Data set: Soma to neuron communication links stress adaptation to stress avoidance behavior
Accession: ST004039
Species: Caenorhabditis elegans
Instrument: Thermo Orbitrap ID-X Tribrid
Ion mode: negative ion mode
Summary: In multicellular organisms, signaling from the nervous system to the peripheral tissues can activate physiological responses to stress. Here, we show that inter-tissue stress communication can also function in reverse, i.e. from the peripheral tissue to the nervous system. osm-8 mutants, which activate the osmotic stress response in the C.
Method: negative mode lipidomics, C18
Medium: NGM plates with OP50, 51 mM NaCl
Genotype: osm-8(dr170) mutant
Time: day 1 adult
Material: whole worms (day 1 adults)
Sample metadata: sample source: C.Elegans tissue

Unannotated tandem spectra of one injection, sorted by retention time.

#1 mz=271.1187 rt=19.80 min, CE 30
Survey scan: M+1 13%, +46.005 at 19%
- (59.014,45)
- (87.009,32)
- (101.000,26)
- (271.121,100)

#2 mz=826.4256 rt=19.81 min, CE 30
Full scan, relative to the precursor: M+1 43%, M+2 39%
- (255.688,97)
- (270.966,98)
- (271.262,99)
- (365.319,100)

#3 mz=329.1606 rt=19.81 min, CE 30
- (59.014,100)
- (73.059,21)
- (87.009,28)
- (283.350,23)
- (329.164,62)

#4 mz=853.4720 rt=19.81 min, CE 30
- (91.456,82)
- (217.126,82)
- (769.908,100)
- (814.695,81)

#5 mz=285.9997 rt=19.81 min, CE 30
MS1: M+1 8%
- (59.014,100)
- (84.039,12)
- (87.016,15)

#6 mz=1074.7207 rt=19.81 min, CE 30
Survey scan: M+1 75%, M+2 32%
- (174.451,10)
- (279.235,10)
- (283.265,100)
- (447.969,10)

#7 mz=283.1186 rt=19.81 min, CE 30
- (282.252,1)
- (283.156,1)
- (283.199,1)
- (283.264,100)
- (283.347,1)

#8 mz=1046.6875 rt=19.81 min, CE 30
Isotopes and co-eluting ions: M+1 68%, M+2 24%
- (174.914,18)
- (255.232,100)
- (256.237,32)
- (529.664,22)

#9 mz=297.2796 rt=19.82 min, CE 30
- (121.030,32)
- (297.281,100)

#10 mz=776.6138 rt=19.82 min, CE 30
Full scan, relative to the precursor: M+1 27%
- (85.195,14)
- (175.656,13)
- (389.251,18)
- (716.591,100)

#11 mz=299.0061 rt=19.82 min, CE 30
- (59.014,100)
- (180.019,21)
- (217.004,70)
- (294.135,21)

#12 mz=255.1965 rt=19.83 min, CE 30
- (173.045,15)
- (255.199,100)

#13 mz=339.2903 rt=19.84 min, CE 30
- (59.014,13)
- (68.032,11)
- (96.970,11)
- (141.016,13)
- (203.210,13)
- (256.952,12)
- (339.288,100)

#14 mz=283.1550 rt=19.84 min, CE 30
- (283.199,1)
- (283.264,100)

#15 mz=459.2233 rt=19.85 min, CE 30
- (59.014,100)
- (109.137,38)
- (199.964,43)
- (213.160,41)
- (459.227,68)

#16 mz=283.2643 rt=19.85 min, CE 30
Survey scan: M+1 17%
- (201.026,1)
- (283.264,100)

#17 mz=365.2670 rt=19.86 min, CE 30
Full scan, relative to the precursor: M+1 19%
- (59.014,15)
- (283.264,100)
- (289.199,10)
- (365.270,20)

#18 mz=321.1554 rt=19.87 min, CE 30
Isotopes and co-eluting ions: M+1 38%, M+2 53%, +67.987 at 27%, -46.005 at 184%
- (59.014,100)
- (61.988,49)
- (175.226,36)
- (245.265,40)

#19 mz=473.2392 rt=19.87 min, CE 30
- (59.014,100)
- (61.989,31)
- (87.009,32)
- (97.065,30)
- (126.947,26)
- (186.885,27)
- (242.253,28)
- (270.833,29)
- (342.224,28)
- (381.147,28)
- (437.282,31)

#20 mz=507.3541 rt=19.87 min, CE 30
- (59.014,100)
- (61.988,67)
- (112.127,29)
- (459.156,40)

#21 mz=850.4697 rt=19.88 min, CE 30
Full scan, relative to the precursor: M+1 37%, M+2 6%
- (127.158,75)
- (429.349,80)
- (472.484,86)
- (610.277,100)

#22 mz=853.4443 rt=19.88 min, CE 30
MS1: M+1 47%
- (108.639,73)
- (141.274,74)
- (154.317,84)
- (747.749,84)
- (795.873,100)

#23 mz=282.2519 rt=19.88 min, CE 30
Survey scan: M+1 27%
- (57.281,7)
- (96.548,7)
- (99.045,7)
- (105.226,8)
- (126.683,6)
- (129.189,6)
- (282.252,100)

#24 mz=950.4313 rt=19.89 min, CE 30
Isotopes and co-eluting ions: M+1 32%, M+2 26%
- (137.841,100)
- (186.802,92)
- (591.268,93)

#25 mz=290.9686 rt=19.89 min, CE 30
- (59.014,18)
- (61.988,100)
- (65.932,6)

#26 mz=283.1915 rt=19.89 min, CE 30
- (283.199,1)
- (283.264,100)

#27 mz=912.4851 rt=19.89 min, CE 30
- (114.204,69)
- (121.030,100)
- (233.617,64)
- (708.034,67)

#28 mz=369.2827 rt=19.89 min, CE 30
- (56.910,12)
- (59.014,43)
- (61.988,15)
- (99.009,15)
- (123.948,11)
- (133.900,13)
- (144.813,14)
- (351.371,14)
- (369.285,100)

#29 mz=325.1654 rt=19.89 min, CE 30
- (103.104,100)

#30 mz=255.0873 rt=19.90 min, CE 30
- (255.161,1)
- (255.199,6)
- (255.233,100)

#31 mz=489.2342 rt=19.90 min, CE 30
- (59.014,100)
- (61.988,53)
- (78.081,40)
- (87.009,45)
- (100.985,45)
- (196.252,41)
- (260.929,45)

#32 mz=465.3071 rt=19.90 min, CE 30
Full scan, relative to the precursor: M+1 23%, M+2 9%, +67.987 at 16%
- (59.014,100)
- (61.988,13)
- (405.288,33)

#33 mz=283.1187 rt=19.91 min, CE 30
- (201.025,100)

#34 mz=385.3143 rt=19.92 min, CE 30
- (59.014,100)
- (91.021,32)
- (290.174,36)
- (369.284,95)
- (385.311,46)

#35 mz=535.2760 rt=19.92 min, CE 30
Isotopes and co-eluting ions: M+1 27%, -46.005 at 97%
- (59.014,100)
- (68.093,52)
- (92.131,48)
- (95.739,56)
- (358.450,53)

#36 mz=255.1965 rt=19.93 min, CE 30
- (173.045,14)
- (255.199,100)

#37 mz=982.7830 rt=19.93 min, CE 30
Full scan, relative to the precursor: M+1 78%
- (110.873,3)
- (253.218,7)
- (255.233,7)
- (267.233,100)
- (268.237,10)
- (269.248,21)
- (281.249,89)
- (281.279,3)
- (282.251,4)
- (283.266,4)
- (295.264,33)
- (296.270,11)
- (650.083,4)
- (762.108,4)

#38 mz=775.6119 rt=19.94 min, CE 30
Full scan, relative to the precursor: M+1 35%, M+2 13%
- (176.216,7)
- (187.224,8)
- (251.088,7)
- (305.249,87)
- (306.251,10)
- (341.239,7)
- (391.315,7)
- (456.736,8)
- (526.310,8)
- (664.597,8)
- (715.591,100)
- (716.596,24)

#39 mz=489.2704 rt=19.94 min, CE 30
- (59.014,100)
- (78.696,45)
- (97.067,45)
- (103.277,52)
- (128.569,62)
- (143.337,60)
- (148.663,47)
- (489.275,87)

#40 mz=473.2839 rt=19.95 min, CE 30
- (59.014,39)
- (61.927,11)
- (274.155,11)
- (473.283,100)
